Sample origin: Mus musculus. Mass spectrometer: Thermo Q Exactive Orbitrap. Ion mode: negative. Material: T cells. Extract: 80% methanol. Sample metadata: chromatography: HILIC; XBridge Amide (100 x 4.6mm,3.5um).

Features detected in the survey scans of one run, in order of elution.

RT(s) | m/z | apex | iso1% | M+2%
1315 | 130.0826 | 6.4e4 | - | -
1315 | 89.0358 | 5.8e4 | - | -
1315 | 131.0543 | 2.2e4 | - | -
1317 | 118.8995 | 5.3e4 | - | -
1317 | 131.0623 | 3.8e4 | - | -
1319 | 119.0304 | 8.8e4 | - | -
1319 | 116.0673 | 2.4e4 | - | -
1320 | 75.0089 | 4.0e5 | - | -
1322 | 130.0510 | 1.2e5 | - | -
1322 | 89.0344 | 7.0e4 | - | -
1322 | 129.0511 | 5.5e4 | - | -
1324 | 89.0471 | 1.1e5 | - | -
1328 | 119.0694 | 3.8e4 | - | -
1329 | 89.0338 | 7.2e4 | - | -
1329 | 119.0495 | 2.6e4 | - | -
1331 | 129.0512 | 5.2e4 | - | -
1331 | 129.0512 | 4.8e4 | - | -
1333 | 131.0349 | 1.2e5 | - | -
1333 | 130.0510 | 1.0e5 | - | -
1333 | 130.0832 | 5.6e4 | - | -
1335 | 89.1128 | 1.6e5 | - | -
1335 | 129.0194 | 7.2e4 | - | -
1335 | 131.2291 | 3.0e4 | - | -
1337 | 88.0406 | 1.7e5 | - | -
1338 | 75.0089 | 3.7e5 | 2 | -
1340 | 119.1712 | 7.4e4 | - | -
1340 | 89.0340 | 5.4e4 | - | -
1342 | 89.0217 | 1.7e5 | - | -
1342 | 89.0025 | 8.6e4 | - | -
1342 | 145.0507 | 5.4e4 | - | -
1349 | 130.0510 | 9.8e4 | - | -
1349 | 131.0765 | 3.9e4 | - | -
1351 | 130.0825 | 4.7e4 | - | -
1353 | 89.0147 | 5.2e4 | - | -
1355 | 60.9929 | 1.4e5 | - | -
1355 | 89.0474 | 8.5e4 | - | -
1355 | 119.0187 | 3.8e4 | - | -
1356 | 145.0508 | 4.9e4 | - | -
1358 | 131.0905 | 4.1e5 | - | -
1358 | 92.0115 | 3.6e4 | - | -
1362 | 89.1127 | 1.6e5 | - | -
1362 | 119.0305 | 1.0e5 | - | -
1362 | 119.1711 | 8.6e4 | - | -
1362 | 130.2428 | 3.9e4 | - | -
1362 | 129.2094 | 3.5e4 | - | -
1362 | 131.2286 | 2.7e4 | - | -
1364 | 131.0349 | 1.2e5 | - | -
1364 | 118.8979 | 7.8e4 | - | -
1364 | 130.0823 | 5.1e4 | - | -
1364 | 129.9308 | 3.4e4 | - | -
1364 | 128.9011 | 3.1e4 | - | -
1364 | 130.9130 | 2.6e4 | - | -
1365 | 130.0510 | 1.0e5 | - | -
1365 | 89.0341 | 5.1e4 | - | -
1365 | 130.0832 | 4.6e4 | - | -
1365 | 89.0153 | 3.6e4 | - | -
1367 | 92.0345 | 2.4e5 | - | -
1369 | 131.0905 | 3.8e5 | - | -
1369 | 119.0310 | 1.0e5 | - | -
1369 | 118.9997 | 4.6e4 | - | -
1371 | 156.9975 | 7.5e4 | - | -
1376 | 75.0088 | 3.0e5 | - | -
1376 | 88.9359 | 1.0e5 | - | -
1376 | 129.0194 | 7.7e4 | - | -
1380 | 92.0345 | 2.3e5 | - | -
1382 | 89.0344 | 3.8e4 | - | -
1382 | 119.0495 | 2.5e4 | - | -
1383 | 75.0088 | 2.9e5 | - | -
1383 | 119.0305 | 1.0e5 | - | -
1385 | 92.0346 | 2.1e5 | - | -
1387 | 127.0013 | 2.2e4 | - | -
1391 | 89.0469 | 7.1e4 | - | -
1396 | 119.0706 | 4.2e4 | - | -
1398 | 130.0509 | 8.9e4 | 15 | -
1398 | 131.0617 | 2.8e4 | - | -
1398 | 128.9030 | 2.2e4 | - | -
1400 | 129.0508 | 3.8e4 | - | -
1400 | 129.9317 | 3.7e4 | - | -
1400 | 130.9138 | 2.7e4 | - | -
1401 | 118.8981 | 8.5e4 | - | -
1401 | 119.1708 | 7.6e4 | - | -
1401 | 128.9013 | 3.1e4 | - | -
1407 | 92.0345 | 1.9e5 | - | -
1407 | 119.0308 | 9.9e4 | - | -
1407 | 131.0662 | 2.9e4 | - | -
1409 | 130.0510 | 8.2e4 | - | -
1409 | 89.0151 | 3.9e4 | - | -
1409 | 89.0344 | 3.3e4 | - | -
1409 | 119.0202 | 2.7e4 | - | -
1411 | 98.9667 | 2.7e5 | - | -
1412 | 92.0346 | 1.8e5 | - | -
1412 | 89.0024 | 6.5e4 | - | -
1414 | 75.0089 | 2.6e5 | - | -
1416 | 119.0500 | 3.1e4 | - | -
1420 | 60.0167 | 3.0e4 | - | -
1425 | 98.9667 | 2.8e5 | - | -
1425 | 129.0194 | 7.6e4 | - | -
1427 | 60.9929 | 2.0e5 | - | -
1427 | 88.9374 | 4.2e4 | - | -
1427 | 130.0824 | 4.1e4 | - | -
1429 | 131.0907 | 2.7e5 | - | -
1431 | 119.0704 | 4.2e4 | - | -
1431 | 119.0010 | 3.7e4 | - | -
1440 | 89.1126 | 9.1e4 | - | -
1441 | 130.0827 | 3.9e4 | - | -
1449 | 131.0349 | 7.8e4 | - | -
1452 | 122.0247 | 4.2e5 | - | -
1452 | 130.0509 | 6.9e4 | - | -
1452 | 89.0152 | 2.6e4 | - | -
1454 | 119.1712 | 8.4e4 | - | -
1456 | 119.0710 | 3.4e4 | - | -
1458 | 130.0825 | 3.9e4 | - | -
1460 | 119.0304 | 1.2e5 | - | -
1460 | 89.0338 | 2.5e4 | - | -
1462 | 129.0510 | 2.7e4 | - | -
1462 | 114.9802 | 2.4e4 | - | -
1465 | 129.0194 | 5.7e4 | - | -
1465 | 158.9701 | 2.7e4 | - | -
1467 | 142.9961 | 2.7e4 | - | -
1469 | 92.0346 | 1.4e5 | - | -
1471 | 98.9667 | 3.0e5 | - | -
1474 | 61.9882 | 1.5e5 | - | -
1474 | 391.0209 | 1.0e5 | - | -
1474 | 176.8434 | 2.6e4 | - | -
1476 | 87.0090 | 3.4e5 | - | -
1476 | 227.0047 | 9.1e4 | - | -
1476 | 60.0198 | 2.1e4 | - | -
1478 | 166.9837 | 9.7e4 | - | -
1480 | 94.9806 | 1.7e5 | - | -
1480 | 220.9708 | 1.0e5 | - | -
1480 | 131.0349 | 7.1e4 | - | -
1480 | 157.0057 | 3.5e4 | - | -
1483 | 291.0271 | 1.1e5 | - | -
1485 | 118.9996 | 7.2e4 | - | -
1485 | 222.9678 | 4.4e4 | - | -
1489 | 61.9882 | 2.3e5 | - | -
1490 | 191.0197 | 2.7e5 | - | -
1490 | 89.1134 | 5.1e4 | - | -
1490 | 175.0012 | 3.1e4 | - | -
1494 | 92.0346 | 1.7e5 | - | -
1496 | 88.9359 | 1.0e5 | - | -
